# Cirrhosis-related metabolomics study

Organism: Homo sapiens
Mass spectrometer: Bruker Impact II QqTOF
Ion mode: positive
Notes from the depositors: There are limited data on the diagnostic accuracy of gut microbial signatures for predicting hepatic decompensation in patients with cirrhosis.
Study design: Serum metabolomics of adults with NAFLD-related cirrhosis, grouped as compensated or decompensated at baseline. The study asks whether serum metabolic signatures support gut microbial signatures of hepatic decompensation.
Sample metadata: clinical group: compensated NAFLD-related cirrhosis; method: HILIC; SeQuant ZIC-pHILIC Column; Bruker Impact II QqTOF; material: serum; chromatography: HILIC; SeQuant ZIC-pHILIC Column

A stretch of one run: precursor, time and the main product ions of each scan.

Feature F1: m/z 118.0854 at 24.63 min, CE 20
118.087:10000

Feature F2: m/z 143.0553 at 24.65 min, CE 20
83.022:10000

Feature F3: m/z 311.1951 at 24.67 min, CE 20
311.201:10000

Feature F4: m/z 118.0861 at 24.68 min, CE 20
118.087:10000

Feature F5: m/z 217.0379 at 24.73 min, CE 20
116.985:2820
98.975:10000

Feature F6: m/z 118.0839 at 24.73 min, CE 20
118.086:10000

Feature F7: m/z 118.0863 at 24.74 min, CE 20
118.087:10000

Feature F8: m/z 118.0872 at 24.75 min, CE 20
118.086:10000

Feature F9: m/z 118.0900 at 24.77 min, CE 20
118.086:10000

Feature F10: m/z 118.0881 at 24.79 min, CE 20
118.088:10000

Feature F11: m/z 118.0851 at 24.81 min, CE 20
118.086:10000

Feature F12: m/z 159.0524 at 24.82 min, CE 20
98.976:10000

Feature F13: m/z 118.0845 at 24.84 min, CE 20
118.087:10000

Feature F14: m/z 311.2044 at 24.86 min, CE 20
311.201:10000

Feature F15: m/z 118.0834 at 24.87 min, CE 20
118.087:10000

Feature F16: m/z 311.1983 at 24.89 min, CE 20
311.198:10000

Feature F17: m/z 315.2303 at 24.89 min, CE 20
315.231:10000

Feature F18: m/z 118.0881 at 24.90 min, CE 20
118.086:10000

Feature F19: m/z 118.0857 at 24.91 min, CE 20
118.087:10000

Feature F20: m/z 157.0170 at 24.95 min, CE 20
98.976:10000

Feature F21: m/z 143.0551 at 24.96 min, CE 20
83.022:10000

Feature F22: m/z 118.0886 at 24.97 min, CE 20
118.088:10000

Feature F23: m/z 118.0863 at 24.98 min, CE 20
118.087:10000

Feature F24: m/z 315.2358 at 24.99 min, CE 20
315.231:10000

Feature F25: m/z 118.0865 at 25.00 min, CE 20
118.086:10000

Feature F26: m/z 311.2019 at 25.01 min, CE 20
311.200:10000
223.112:5615

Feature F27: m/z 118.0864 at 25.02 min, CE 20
118.086:10000

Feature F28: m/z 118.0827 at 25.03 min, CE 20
118.087:10000

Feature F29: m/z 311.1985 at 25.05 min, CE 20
311.200:10000

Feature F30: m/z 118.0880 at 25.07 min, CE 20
118.087:10000

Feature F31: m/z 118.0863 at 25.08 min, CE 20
118.086:10000

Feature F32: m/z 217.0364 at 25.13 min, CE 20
98.976:10000

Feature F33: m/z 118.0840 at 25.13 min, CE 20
118.086:10000

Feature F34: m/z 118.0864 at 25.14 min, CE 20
118.086:10000

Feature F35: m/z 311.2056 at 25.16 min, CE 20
223.112:10000

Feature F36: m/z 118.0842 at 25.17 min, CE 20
118.086:10000

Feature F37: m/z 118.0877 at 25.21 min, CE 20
118.087:10000

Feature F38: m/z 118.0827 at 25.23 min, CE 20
118.087:10000

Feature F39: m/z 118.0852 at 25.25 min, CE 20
118.087:10000

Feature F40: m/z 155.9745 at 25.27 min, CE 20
98.976:10000

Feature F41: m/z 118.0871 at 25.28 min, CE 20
118.087:10000

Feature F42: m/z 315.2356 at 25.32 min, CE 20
315.232:10000

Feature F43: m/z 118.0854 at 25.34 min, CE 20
118.086:10000

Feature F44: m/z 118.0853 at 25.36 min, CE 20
118.087:10000

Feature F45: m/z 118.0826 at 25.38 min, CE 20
118.086:10000

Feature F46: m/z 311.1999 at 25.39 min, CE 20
311.201:10000

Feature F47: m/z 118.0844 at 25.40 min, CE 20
118.087:10000

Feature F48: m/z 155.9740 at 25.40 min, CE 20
98.976:10000

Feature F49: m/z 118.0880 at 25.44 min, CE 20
118.087:10000

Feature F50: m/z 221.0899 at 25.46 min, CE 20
98.977:10000

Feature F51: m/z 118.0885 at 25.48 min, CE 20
118.086:10000

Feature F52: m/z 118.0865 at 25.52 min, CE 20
118.087:10000

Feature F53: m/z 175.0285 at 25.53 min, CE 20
118.087:10000

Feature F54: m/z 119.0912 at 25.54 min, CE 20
118.087:10000

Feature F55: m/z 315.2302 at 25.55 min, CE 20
315.230:10000

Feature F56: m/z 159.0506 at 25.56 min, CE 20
98.976:10000

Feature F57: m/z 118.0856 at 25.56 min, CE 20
118.087:10000

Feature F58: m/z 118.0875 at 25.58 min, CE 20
118.087:10000

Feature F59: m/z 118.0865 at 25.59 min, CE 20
118.087:10000
72.081:3623

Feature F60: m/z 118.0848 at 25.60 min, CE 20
118.086:10000

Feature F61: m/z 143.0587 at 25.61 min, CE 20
83.023:10000

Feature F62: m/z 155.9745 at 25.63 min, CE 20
98.976:10000

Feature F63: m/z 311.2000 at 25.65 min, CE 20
311.202:10000

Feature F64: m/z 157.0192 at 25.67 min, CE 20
98.976:10000

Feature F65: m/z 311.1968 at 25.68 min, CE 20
311.201:10000

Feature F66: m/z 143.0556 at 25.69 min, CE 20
83.022:10000

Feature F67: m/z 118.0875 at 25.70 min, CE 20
118.086:10000

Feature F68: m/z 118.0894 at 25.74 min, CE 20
118.087:10000

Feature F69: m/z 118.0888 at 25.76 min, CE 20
118.086:10000

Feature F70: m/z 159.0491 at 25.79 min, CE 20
98.976:10000

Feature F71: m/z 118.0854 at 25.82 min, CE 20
118.087:10000

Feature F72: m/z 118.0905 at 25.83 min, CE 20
118.086:10000

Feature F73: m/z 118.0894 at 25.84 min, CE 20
118.086:10000

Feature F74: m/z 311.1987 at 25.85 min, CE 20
311.201:10000

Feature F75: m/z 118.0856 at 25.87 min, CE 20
118.086:10000

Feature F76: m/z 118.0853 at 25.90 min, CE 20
118.088:10000

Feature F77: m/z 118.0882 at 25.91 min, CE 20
118.087:10000

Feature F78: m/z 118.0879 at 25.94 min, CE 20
118.087:10000

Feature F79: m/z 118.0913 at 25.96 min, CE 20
118.087:10000

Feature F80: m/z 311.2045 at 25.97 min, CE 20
311.200:10000

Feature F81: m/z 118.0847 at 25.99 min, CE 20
118.087:10000

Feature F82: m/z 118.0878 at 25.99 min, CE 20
118.087:10000

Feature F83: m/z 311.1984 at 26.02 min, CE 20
311.202:10000

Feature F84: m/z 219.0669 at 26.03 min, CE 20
98.975:10000

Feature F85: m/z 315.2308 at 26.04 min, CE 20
315.233:10000

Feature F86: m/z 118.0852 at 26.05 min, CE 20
118.087:10000

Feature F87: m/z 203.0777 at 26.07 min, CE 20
119.019:9966
101.009:10000

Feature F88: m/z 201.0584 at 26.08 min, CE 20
119.020:9453
101.008:10000

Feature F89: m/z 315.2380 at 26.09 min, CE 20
315.233:10000

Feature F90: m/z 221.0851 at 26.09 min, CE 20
98.976:10000

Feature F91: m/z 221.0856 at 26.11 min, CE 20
98.976:10000

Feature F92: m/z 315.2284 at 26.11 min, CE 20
315.232:10000

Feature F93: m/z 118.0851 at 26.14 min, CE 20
118.087:10000

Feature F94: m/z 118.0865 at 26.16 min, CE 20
118.087:10000

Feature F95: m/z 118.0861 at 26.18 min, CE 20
118.086:10000

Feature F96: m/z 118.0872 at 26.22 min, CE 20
118.087:10000

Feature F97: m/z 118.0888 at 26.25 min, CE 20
118.087:10000

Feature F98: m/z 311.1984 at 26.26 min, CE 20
311.204:10000

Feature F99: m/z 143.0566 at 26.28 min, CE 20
83.022:10000

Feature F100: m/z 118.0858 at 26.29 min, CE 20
118.087:10000

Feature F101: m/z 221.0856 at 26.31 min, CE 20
98.976:10000

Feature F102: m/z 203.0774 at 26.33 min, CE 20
137.030:6821
119.019:10000
101.009:8892

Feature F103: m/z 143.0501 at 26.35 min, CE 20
83.021:10000

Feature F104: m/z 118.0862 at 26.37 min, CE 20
118.087:10000

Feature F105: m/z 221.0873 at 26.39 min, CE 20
98.976:10000

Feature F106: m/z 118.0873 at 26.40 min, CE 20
118.087:10000

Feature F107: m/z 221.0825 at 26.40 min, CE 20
98.975:10000

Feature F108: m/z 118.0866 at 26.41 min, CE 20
118.087:10000

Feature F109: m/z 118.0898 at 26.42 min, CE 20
118.086:10000

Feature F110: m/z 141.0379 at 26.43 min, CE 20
83.022:10000

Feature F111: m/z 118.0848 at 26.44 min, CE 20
118.086:10000

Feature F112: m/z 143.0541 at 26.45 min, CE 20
83.022:10000

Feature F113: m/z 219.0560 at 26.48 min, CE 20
98.975:10000

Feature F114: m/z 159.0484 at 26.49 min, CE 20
98.976:10000

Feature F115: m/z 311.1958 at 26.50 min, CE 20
311.202:10000

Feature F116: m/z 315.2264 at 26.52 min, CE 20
315.231:10000

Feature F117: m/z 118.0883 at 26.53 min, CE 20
118.086:10000

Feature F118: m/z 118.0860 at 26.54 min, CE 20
118.087:10000
